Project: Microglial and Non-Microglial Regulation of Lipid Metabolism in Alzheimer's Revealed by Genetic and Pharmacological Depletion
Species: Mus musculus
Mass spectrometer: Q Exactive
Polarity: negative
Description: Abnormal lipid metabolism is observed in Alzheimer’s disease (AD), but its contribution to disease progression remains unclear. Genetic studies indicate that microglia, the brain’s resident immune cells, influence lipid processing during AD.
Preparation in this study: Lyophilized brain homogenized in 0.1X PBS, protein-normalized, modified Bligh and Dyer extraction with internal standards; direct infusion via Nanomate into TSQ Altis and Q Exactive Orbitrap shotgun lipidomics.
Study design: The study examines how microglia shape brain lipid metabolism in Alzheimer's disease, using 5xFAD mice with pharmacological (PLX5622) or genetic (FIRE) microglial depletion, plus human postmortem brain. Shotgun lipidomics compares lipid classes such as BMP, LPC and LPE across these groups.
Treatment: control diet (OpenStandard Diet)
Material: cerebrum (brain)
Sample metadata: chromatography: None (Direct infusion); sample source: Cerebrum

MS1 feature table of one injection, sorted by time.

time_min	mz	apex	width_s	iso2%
0.91	877.623	1.0e4	10	-
0.91	658.937	2.1e4	7	-
0.91	600.944	2.0e4	8	-
0.91	601.950	2.0e4	10	-
0.91	577.453	1.9e4	14	-
0.91	723.476	1.7e4	8	-
0.91	842.425	1.7e4	5	-
0.91	691.525	1.4e4	6	-
0.91	580.646	1.4e4	12	-
0.91	874.605	1.2e4	6	-
0.91	575.954	1.2e4	6	-
0.91	922.917	1.1e4	10	-
0.91	728.902	1.1e4	7	-
0.91	573.327	9.9e3	15	-
0.91	682.474	8.8e3	7	-
0.92	747.476	2.4e4	24	-
0.92	950.920	1.4e4	5	-
0.92	892.422	1.4e4	8	-
0.92	585.451	1.3e4	8	-
0.92	635.447	1.1e4	4	-
0.92	759.534	1.0e4	4	-
0.92	836.616	1.0e4	4	-
0.93	845.642	2.4e4	10	-
0.93	593.284	2.0e4	12	-
0.93	783.929	1.9e4	6	-
0.93	854.669	1.7e4	6	-
0.93	807.498	1.6e4	11	-
0.93	741.378	1.5e4	9	-
0.93	857.928	1.5e4	12	-
0.93	802.512	1.4e4	10	-
0.93	724.447	1.3e4	15	-
0.93	906.923	1.3e4	8	-
0.93	782.495	1.2e4	8	-
0.93	982.861	1.1e4	3	-
0.94	740.939	2.3e4	7	-
0.94	751.503	2.0e4	9	-
0.94	810.436	1.9e4	7	-
0.94	595.913	1.6e4	5	-
0.94	786.935	1.6e4	8	-
0.94	755.575	1.5e4	12	-
0.94	562.585	1.1e4	12	-
0.96	814.594	1.5e4	19	-
0.96	766.567	1.4e4	6	-
0.96	983.915	1.4e4	10	-
0.97	733.933	1.4e4	9	-
0.98	626.443	3.0e4	7	-
0.98	773.992	2.8e4	8	-
0.98	629.372	2.4e4	9	-
0.98	893.427	2.3e4	9	-
0.98	678.463	1.7e4	4	-
0.98	618.446	1.5e4	4	-
0.98	840.932	1.5e4	8	-
0.98	743.539	1.5e4	9	-
0.98	590.675	1.3e4	12	-
0.98	842.948	1.3e4	13	-
0.98	826.554	1.2e4	3	-
0.98	856.507	1.2e4	5	-
0.98	841.499	1.2e4	8	-
0.98	887.607	3.0e4	10	-
0.98	754.572	3.0e4	10	-
0.98	876.620	2.9e4	8	-
0.98	739.506	2.8e4	4	-
0.98	830.531	2.6e4	4	-
0.98	774.525	2.6e4	8	-
0.98	660.951	2.4e4	3	-
0.98	974.913	2.4e4	7	-
0.98	576.446	2.3e4	10	-
0.98	723.978	2.2e4	8	-
0.98	560.588	2.2e4	8	-
0.98	593.234	2.2e4	3	-
0.98	822.524	2.2e4	12	-
0.98	867.928	2.1e4	8	-
0.98	736.390	2.0e4	10	-
0.98	664.346	2.0e4	2	-
0.98	745.555	2.0e4	6	-
0.98	710.948	2.0e4	8	-
0.98	820.560	2.0e4	10	-
0.98	685.515	1.9e4	15	-
0.98	723.454	1.9e4	10	-
0.98	588.678	1.9e4	8	-
0.98	827.454	1.8e4	8	-
0.98	861.638	1.8e4	12	-
0.98	593.951	1.8e4	9	-
0.98	713.993	1.7e4	6	-
0.98	784.936	1.6e4	3	-
0.98	568.450	1.5e4	10	-
0.98	870.619	1.4e4	9	-
0.98	659.445	1.3e4	7	-
0.98	770.503	1.2e4	5	-
0.98	696.478	1.2e4	4	-
0.98	693.943	1.2e4	3	-
1.04	943.799	2.4e4	13	-
1.04	728.902	1.8e4	4	-
1.04	950.919	1.7e4	3	-
1.04	632.327	1.7e4	5	-
1.04	673.551	1.7e4	10	-
1.04	598.706	1.6e4	4	-
1.04	986.931	1.5e4	5	-
1.04	802.513	1.4e4	3	-
1.04	957.785	1.3e4	6	-
